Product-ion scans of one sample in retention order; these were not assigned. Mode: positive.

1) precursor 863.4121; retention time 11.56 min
{"ions": {"190.8977": 7, "191.1048": 37, "192.1078": 6, "491.3137": 100, "492.3144": 34, "493.3264": 19, "659.2279": 5, "660.2161": 4}}

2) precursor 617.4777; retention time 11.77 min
{"ions": {"117.9600": 4, "168.0015": 5, "269.9357": 5, "289.9477": 4, "290.9267": 5, "331.9564": 6, "333.9471": 6, "373.9625": 5, "393.9710": 15, "413.9743": 12, "415.9371": 4, "415.9725": 11, "455.9870": 14, "457.9848": 6, "475.9975": 14, "477.9912": 30, "540.0050": 70, "558.0148": 18, "559.5172": 100, "560.5196": 40, "615.4808": 4, "615.5823": 16}}

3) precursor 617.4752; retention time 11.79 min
{"ions": {"269.9348": 5, "270.9814": 4, "287.9507": 6, "289.9464": 5, "331.9551": 8, "349.9610": 6, "351.9641": 4, "353.9513": 4, "393.9772": 13, "395.9748": 4, "413.9752": 15, "415.9712": 10, "455.9840": 15, "475.9898": 19, "477.9870": 13, "540.0057": 74, "558.0162": 33, "559.5156": 100, "560.5186": 37, "561.5202": 7, "615.4994": 6, "615.5785": 29}}

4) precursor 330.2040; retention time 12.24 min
{"ions": {"83.0617": 8, "107.0633": 7, "124.0873": 89, "125.0720": 10, "125.0898": 6, "131.8650": 7, "148.0872": 32, "165.1140": 100, "166.1005": 11, "168.8733": 5, "189.1128": 5, "190.0981": 5, "207.1247": 24, "208.1258": 6, "216.8751": 5, "218.8668": 13, "222.8655": 4, "228.8809": 7, "230.1386": 14, "231.1235": 5, "236.8811": 4, "258.8652": 10}}

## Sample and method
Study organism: Acinonyx jubatus
Mass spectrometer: maXis
Study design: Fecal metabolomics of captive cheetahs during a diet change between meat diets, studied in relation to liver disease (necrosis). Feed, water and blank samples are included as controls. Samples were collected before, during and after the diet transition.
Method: C18 positive ESI maXis
Title: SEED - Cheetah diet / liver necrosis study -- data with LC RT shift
